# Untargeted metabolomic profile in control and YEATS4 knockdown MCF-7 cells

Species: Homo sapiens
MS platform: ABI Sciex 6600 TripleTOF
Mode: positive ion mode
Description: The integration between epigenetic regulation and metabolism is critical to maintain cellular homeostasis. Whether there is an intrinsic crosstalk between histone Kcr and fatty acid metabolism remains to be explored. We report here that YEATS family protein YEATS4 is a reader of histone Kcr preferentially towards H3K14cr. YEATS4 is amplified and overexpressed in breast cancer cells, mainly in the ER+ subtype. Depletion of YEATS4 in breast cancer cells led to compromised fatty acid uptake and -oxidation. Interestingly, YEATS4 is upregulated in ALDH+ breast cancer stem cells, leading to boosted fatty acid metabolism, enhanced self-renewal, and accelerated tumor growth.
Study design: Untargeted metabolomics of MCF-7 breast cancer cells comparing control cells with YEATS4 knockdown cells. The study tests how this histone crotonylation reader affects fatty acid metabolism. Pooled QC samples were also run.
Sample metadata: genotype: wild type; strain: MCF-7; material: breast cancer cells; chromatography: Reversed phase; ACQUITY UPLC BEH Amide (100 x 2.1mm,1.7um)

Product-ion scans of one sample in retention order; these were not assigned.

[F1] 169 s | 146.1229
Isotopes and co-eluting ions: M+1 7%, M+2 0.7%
strong (>30%): 43.019 87.046
weak (<5%): 60.083

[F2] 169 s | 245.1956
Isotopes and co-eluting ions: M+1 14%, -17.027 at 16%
strong (>30%): 86.099 87.046
medium (5-30%): 57.072 113.036 142.034
weak (<5%): 43.021 44.053 69.074 87.909 91.058 124.003 132.109 134.094 144.984 145.875 158.862 188.099 192.832 200.049 212.032 213.071 229.168

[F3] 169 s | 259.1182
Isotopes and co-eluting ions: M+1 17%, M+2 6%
strong (>30%): 62.892 68.052 80.058 82.067 86.105 92.051 96.049 98.005 113.051 139.062 159.091 162.056 169.063 170.062 177.073 187.097 193.060 213.104 221.009 223.248 227.079 249.170

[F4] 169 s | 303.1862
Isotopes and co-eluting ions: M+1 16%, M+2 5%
strong (>30%): 159.098 182.162 188.076 240.149 258.163
medium (5-30%): 74.009 86.009 95.088 96.051 97.016 99.028 105.069 107.089 123.031 132.085 135.121 137.046 146.064 170.066 223.124 257.180 286.154

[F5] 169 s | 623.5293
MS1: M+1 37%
strong (>30%): 623.529
medium (5-30%): 79.056 91.056 93.073 104.109 119.088 184.081 313.285 339.293 492.363 510.369
weak (<5%): 67.052 71.090 81.072 95.088 107.090 109.105 129.080 131.089 133.098 159.121 201.175

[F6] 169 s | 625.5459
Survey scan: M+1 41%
strong (>30%): 339.303 625.545
medium (5-30%): 95.086 265.263 623.526
weak (<5%): 67.054 69.070 79.055 81.072 83.090 91.057 93.077 97.105 105.069 109.108 119.090 121.103 137.138 203.192 269.236 341.320 393.321

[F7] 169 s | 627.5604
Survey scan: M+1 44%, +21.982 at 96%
strong (>30%): 341.315 625.542 627.568
medium (5-30%): 85.107 95.089 109.104 119.091 131.089 133.106 203.188 267.272 269.233 339.298 340.303 395.344
weak (<5%): 41.002 71.088 81.070 91.058 97.106 105.068 121.100

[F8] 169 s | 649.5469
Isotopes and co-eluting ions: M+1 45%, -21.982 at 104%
strong (>30%): 649.543
medium (5-30%): 133.108 184.081 265.270 339.311 341.313 627.564
weak (<5%): 83.085 95.086 105.074 109.105 111.115 117.074 135.121 139.118 147.115 151.152 163.151 165.169 197.139 239.192 247.255

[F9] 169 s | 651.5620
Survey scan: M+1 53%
strong (>30%): 651.557
medium (5-30%): 649.543
weak (<5%): 67.058 69.074 81.073 83.091 85.103 91.058 93.080 95.086 97.102 105.072 107.086 109.102 119.084 135.121 143.093 145.106 201.171 266.260 267.279 341.313

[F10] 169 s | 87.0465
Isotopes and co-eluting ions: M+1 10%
strong (>30%): 43.019
medium (5-30%): 42.021 45.046 46.034 48.022 48.996 52.937 56.042 59.988 62.887 70.034 72.891

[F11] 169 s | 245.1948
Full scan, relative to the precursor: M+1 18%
strong (>30%): 86.099
medium (5-30%): 69.075 113.036 114.041 142.034
weak (<5%): 45.930 67.948 75.105 82.024 132.109 143.896 144.073 146.059 147.025 152.123 153.170 154.136 155.017 159.110 161.159 165.846 193.214

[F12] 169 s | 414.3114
strong (>30%): 84.048 130.056 147.081 240.236
medium (5-30%): 46.973 85.033 86.100 97.103 101.072 101.950 102.055 113.034 136.060 142.038 170.053 182.984 186.100 187.071 204.110 205.184 211.214 268.236

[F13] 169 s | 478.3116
strong (>30%): 337.287
medium (5-30%): 83.086 86.097 123.117 147.081 163.022 184.077 263.248 407.031 419.274
weak (<5%): 44.049 67.054 69.038 81.070 85.103 94.078 95.084 109.108 112.898 125.002 130.051 170.045

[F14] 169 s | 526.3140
strong (>30%): 184.079
medium (5-30%): 104.108 385.285 494.342
weak (<5%): 86.097 105.108 185.083 186.092 476.333 508.395

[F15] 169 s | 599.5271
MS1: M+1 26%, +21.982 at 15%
strong (>30%): 313.288 361.098 526.376 599.522
medium (5-30%): 81.074 85.100 86.082 104.114 109.106 121.106 133.106 184.081 185.085 239.241 243.216 339.301 343.096 344.083 362.081 385.293 423.723 508.392

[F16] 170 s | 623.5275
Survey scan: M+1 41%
strong (>30%): 623.529
weak (<5%): 55.057 57.071 67.055 69.069 71.088 77.042 79.057 81.073 83.088 85.100 91.057 93.074 109.108 119.087 131.090 161.141 201.171 239.250 313.283 339.301 599.529

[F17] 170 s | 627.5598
strong (>30%): 341.315 627.567
medium (5-30%): 57.071 203.183 339.303 623.522
weak (<5%): 67.055 71.089 79.056 81.073 83.088 85.107 91.054 93.070 95.089 97.100 105.071 107.087 109.103 111.082 119.091 340.308

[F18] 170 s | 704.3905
strong (>30%): 184.077 704.394
medium (5-30%): 341.313 392.106 627.550
weak (<5%): 185.091 313.283

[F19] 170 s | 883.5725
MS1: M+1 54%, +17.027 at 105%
strong (>30%): 623.536 704.406 704.555 883.563
medium (5-30%): 146.923 156.863 177.051 184.081 226.853 271.894 283.178 311.274 313.290 329.318 337.279 339.298 367.293 385.290 392.117 393.253 454.508 601.475

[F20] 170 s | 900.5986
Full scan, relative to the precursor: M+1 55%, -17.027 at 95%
strong (>30%): 623.525
medium (5-30%): 883.576
weak (<5%): 67.056 109.001 141.073 176.920 187.150 210.941 238.238 267.226 274.887 294.161 308.379 311.231 313.283 326.831 337.290 339.301 354.968 555.311 601.551 865.543

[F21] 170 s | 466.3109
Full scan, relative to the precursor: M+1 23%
strong (>30%): 184.079
medium (5-30%): 55.021 85.029 97.084 101.904 104.114 107.093 149.134 173.182 196.073 240.107 262.829 273.026 294.292 302.165 302.756 312.356 325.298 364.170 386.806 424.684 455.875

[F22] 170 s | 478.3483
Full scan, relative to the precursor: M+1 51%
strong (>30%): 337.285 478.344
medium (5-30%): 86.097 184.077 239.244 325.288 419.271 466.365 472.320
weak (<5%): 44.050 69.071 71.077 95.086 96.920 109.102 111.119 123.111 124.090 125.000 133.103 135.119 151.012

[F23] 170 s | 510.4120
strong (>30%): 104.109 184.081
medium (5-30%): 492.366
weak (<5%): 86.100 125.003 186.083 327.301 367.342 369.348 508.354

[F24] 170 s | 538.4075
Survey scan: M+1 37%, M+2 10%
strong (>30%): 104.109 184.075 538.406
medium (5-30%): 258.125 283.062 492.363 510.375 520.396
weak (<5%): 48.994 49.962 58.066 80.953 86.099 100.854 125.005 135.062 147.074 149.067 185.080 223.061 281.054 299.094

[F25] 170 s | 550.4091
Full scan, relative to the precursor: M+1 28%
strong (>30%): 104.109 184.077 550.411
medium (5-30%): 86.099 258.118 532.390
weak (<5%): 538.423

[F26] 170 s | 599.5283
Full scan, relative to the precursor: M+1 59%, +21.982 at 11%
strong (>30%): 313.283 550.394 599.526
medium (5-30%): 57.070 81.070 91.054 95.090 104.108 105.069 119.088 157.103 161.139 163.149 173.131 184.077 203.185 221.144 239.246 343.086 361.090 363.098 532.397

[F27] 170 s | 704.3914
strong (>30%): 184.077 704.394
medium (5-30%): 313.290 392.114 599.340 599.522
weak (<5%): 60.076 63.982 86.101 104.112 133.092 178.083 185.093 185.958 204.190 239.241 274.193 275.085 283.147 283.969 286.061 311.264

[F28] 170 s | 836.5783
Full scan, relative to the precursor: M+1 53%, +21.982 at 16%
strong (>30%): 651.567
medium (5-30%): 704.391 704.562
weak (<5%): 47.017 71.086 79.061 100.936 134.008 144.122 184.081 185.087 194.869 226.757 255.714 265.987 309.046 311.254 324.268 341.313 392.103 398.286 650.549

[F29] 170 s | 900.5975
strong (>30%): 623.522
medium (5-30%): 651.546 836.566 882.624
weak (<5%): 89.863 120.007 184.079 237.222 253.078 269.194 296.016 311.251 313.288 332.698 339.298 367.288 378.211 424.742 447.126 478.525 490.746 537.288

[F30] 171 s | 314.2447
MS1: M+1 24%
strong (>30%): 85.029
medium (5-30%): 57.035 60.081 79.056 93.076 101.978 133.160 144.092 153.137 182.094 194.124 203.059 252.123 254.734
weak (<5%): 206.903 209.940 212.055 212.995 215.794 217.011 222.004 222.126

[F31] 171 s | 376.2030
strong (>30%): 86.098
medium (5-30%): 61.012 104.055 146.072 203.146
weak (<5%): 44.050 56.049 69.069 70.063 81.090 85.030 86.909 95.908 98.070 99.884 174.059 175.152 215.973 229.166 239.855 244.101 259.316

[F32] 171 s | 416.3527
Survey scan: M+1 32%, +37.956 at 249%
strong (>30%): 85.030 86.100 129.057 376.268
medium (5-30%): 57.071 60.084 71.083 111.047 117.070 136.065 144.104 145.052 146.069 174.068 192.167 238.163 277.922 302.187 303.060 339.286 343.341 345.924

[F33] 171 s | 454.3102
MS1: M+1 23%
strong (>30%): 313.283
medium (5-30%): 44.050 57.070 71.087 83.091 85.107 97.100 109.105 184.083 239.246 282.292 312.281
weak (<5%): 81.071 95.088 116.059 187.056 257.252 271.318 311.262 402.197 416.327 417.888

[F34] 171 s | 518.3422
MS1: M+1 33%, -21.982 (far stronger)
strong (>30%): 104.111 184.077 459.270 518.347
medium (5-30%): 56.021 64.038 65.941 86.103 146.983 159.073 238.061 239.244 258.825 267.321 275.090 313.298 344.720 366.736 370.663 381.312 388.697 454.353

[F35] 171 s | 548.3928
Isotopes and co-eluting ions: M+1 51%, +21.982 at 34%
strong (>30%): 104.109 184.085 548.396
medium (5-30%): 258.123 505.254 518.344 530.373
weak (<5%): 60.065 127.072 139.089 166.059 201.106 225.040 243.100 264.047 281.271 284.113 371.266 372.858 459.279 471.301 513.269

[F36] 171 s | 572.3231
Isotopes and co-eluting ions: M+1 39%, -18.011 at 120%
strong (>30%): 262.060 572.327
medium (5-30%): 75.052 86.099 96.959 104.112 105.110 113.972 136.062 168.019 184.076 266.102 311.276 313.753 315.261 344.086 388.996 454.371 471.823 503.137 530.379 548.396

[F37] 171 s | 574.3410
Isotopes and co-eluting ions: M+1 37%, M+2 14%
strong (>30%): 262.062 574.339
medium (5-30%): 104.109 313.288 556.339
weak (<5%): 50.077 60.084 86.103 91.052 120.985 140.043 182.094 184.083 244.041 247.772 258.767 261.262 264.059 268.093 358.222 572.330 572.576

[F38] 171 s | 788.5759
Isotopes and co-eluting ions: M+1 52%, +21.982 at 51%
strong (>30%): 575.536 603.556
medium (5-30%): 135.098 184.076 185.082 295.163 310.796 339.309 348.779 418.880 419.260 421.482 427.667 476.898 487.359 502.503 679.700 753.310 760.439 760.618 768.510 770.518

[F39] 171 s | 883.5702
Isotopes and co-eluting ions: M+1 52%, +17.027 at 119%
strong (>30%): 603.556 623.533 883.568
medium (5-30%): 188.115 215.148 269.208 281.240 293.239 302.734 311.259 313.286 367.267 393.254 401.465 404.908 434.392 438.962 441.164 490.553 494.968 537.302 622.498

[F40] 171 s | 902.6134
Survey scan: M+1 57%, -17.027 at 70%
strong (>30%): 625.535
medium (5-30%): 311.266 313.268 339.306 623.522 624.541 705.384 883.539 885.571 902.611
weak (<5%): 81.048 132.160 135.964 158.176 224.103 249.776 340.317 376.421 431.529 441.412 546.101 603.542

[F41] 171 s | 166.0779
strong (>30%): 124.055 149.048
medium (5-30%): 42.035 55.033 94.042 96.066 107.029 120.089 148.068 151.064
weak (<5%): 44.051 47.020 52.940 56.055 57.977 58.913 79.032 82.984 108.039 121.055 126.980 134.026

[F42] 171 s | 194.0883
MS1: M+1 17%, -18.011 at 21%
strong (>30%): 91.056
medium (5-30%): 76.040
weak (<5%): 65.039

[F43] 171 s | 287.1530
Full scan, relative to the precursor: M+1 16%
strong (>30%): 91.057 127.122
medium (5-30%): 57.916 67.076 73.097 86.102 115.023 123.917 161.004 179.961 181.889 185.122 187.206 188.947 189.801 190.977 194.142 197.811 197.977 199.221 231.256 232.274

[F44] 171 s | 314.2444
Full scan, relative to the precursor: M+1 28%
strong (>30%): 85.030
medium (5-30%): 69.073 135.123 136.067 144.104
weak (<5%): 57.071 60.081 71.090 92.040 97.066 97.875 130.055 153.130 180.052 188.858 210.131 221.115 227.063 240.088 270.076 272.182 280.120

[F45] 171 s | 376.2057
strong (>30%): 86.100 104.054
medium (5-30%): 61.011 85.025 98.065 146.067 174.064 203.144
weak (<5%): 63.884 69.070 70.070 117.059 217.150 218.131 229.140 245.898 263.148 268.869 269.144 293.179 302.194 342.737

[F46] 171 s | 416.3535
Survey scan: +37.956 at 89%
strong (>30%): 85.030 416.350
medium (5-30%): 57.071 60.084 71.086 81.065 86.098 97.100 100.052 101.065 103.045 112.889 123.128 129.063 135.121 136.069 144.109 145.060 146.062 152.133 339.273 376.285

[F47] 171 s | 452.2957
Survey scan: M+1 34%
strong (>30%): 311.271
weak (<5%): 44.050 55.055 67.056 81.077 83.089 95.089 97.105 109.104 121.111 123.122 125.102 137.136 139.115 149.135 153.137 163.146 177.172 219.224 237.224 280.272 416.364

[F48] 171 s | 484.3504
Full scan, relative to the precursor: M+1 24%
strong (>30%): 184.083 311.276 484.348
medium (5-30%): 43.016 86.099 91.056 104.112 105.111 106.109 107.092 147.057 149.146 154.131 185.088 186.075 236.156 240.275 308.755 340.161 341.313 343.339 466.335

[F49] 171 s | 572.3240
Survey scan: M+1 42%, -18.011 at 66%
strong (>30%): 262.064 572.327
medium (5-30%): 86.096 104.111 120.098 136.062 162.945 166.003 182.100 184.087 263.938 264.077 266.104 289.203 297.078 311.281 342.862 343.328 362.108 405.134 426.520 435.829

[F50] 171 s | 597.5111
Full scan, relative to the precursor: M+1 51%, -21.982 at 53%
strong (>30%): 81.074 93.073 262.060 311.276 313.286 361.101 537.964 572.324
medium (5-30%): 52.044 66.093 67.055 71.090 97.102 105.068 107.089 109.108 119.085 121.108 131.087 133.101 171.003 179.183

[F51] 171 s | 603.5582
strong (>30%): 603.559
medium (5-30%): 67.056 81.072 97.103 104.107 109.109 119.092 121.103 135.120 161.904 184.083 247.264 262.064 263.073 264.063 265.264 313.268 333.186 341.313 542.177 597.312 597.515

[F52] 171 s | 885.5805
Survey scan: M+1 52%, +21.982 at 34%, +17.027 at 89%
strong (>30%): 625.549
medium (5-30%): 50.055 116.136 203.188 259.090 265.270 269.231 284.777 287.251 313.293 335.100 339.301 354.892 460.406 472.058 517.426 555.302 603.366 603.542 619.360 623.505 885.591

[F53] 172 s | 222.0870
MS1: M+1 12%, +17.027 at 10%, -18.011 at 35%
strong (>30%): 56.051 61.012 104.055 110.063
medium (5-30%): 44.050 55.020 72.050 74.061 84.047 87.029 98.979 102.059 128.077 130.056 133.038 141.907 150.064 174.083
weak (<5%): 45.034 51.034 51.940 68.048

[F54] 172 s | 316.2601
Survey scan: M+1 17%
strong (>30%): 85.030
medium (5-30%): 60.082
weak (<5%): 43.019 56.052 57.068 71.087 81.072 110.067 115.038 128.069 137.135 144.109 155.147 174.079 256.106 257.182 272.124

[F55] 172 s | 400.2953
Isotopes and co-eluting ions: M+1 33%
strong (>30%): 85.030 133.068
medium (5-30%): 60.082 67.053 71.084 74.027 83.092 87.059 88.025 95.085 105.884 109.030 116.044 127.050 136.041 155.152 167.131 173.062 184.076 190.090 211.225 268.236

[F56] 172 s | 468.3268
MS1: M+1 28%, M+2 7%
strong (>30%): 184.078
weak (<5%): 86.099 104.109

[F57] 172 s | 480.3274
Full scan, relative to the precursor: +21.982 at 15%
strong (>30%): 339.301
medium (5-30%): 44.051 184.079
weak (<5%): 83.087 121.103 247.255 265.261

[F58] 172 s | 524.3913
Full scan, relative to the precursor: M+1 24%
strong (>30%): 104.109 184.079 524.386
medium (5-30%): 506.377
weak (<5%): 86.098 105.113 185.082 186.081 258.116 341.318 482.340

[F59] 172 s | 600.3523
strong (>30%): 104.111 184.079 524.393 600.353
medium (5-30%): 262.060 314.289 362.103 506.380
weak (<5%): 86.098 182.090 185.078 258.125 269.243 288.055 313.273 339.309 341.308

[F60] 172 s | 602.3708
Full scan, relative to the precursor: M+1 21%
strong (>30%): 262.060 602.369
medium (5-30%): 104.112 263.066 313.286 314.284 362.093 582.350 584.366 600.363 600.528
weak (<5%): 62.963 81.068 93.963 103.117 109.104 112.037 184.072 221.166 239.237 240.245 240.805

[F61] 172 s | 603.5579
strong (>30%): 603.552
medium (5-30%): 83.086 104.107 121.101 513.606
weak (<5%): 60.082 93.072 95.086 105.116 109.107 115.868 184.079 223.775 247.246 262.057 263.064 265.280 480.696 496.811 538.815 545.352 585.379

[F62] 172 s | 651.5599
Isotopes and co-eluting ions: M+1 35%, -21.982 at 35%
strong (>30%): 651.554
medium (5-30%): 603.549
weak (<5%): 55.055 57.072 67.052 71.089 79.055 81.073 83.090 93.073 95.091 97.102 105.075 111.109 119.093 121.083 131.094 135.120 145.113 171.123 267.268 341.321

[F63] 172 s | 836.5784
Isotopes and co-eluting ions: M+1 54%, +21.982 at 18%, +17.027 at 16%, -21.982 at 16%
strong (>30%): 651.565
medium (5-30%): 184.083 398.275 526.335 649.543
weak (<5%): 74.928 123.108 147.041 263.721 291.901 310.209 311.279 341.313 354.318 362.154 385.310 391.281 392.819 400.289 426.717 458.481 485.691
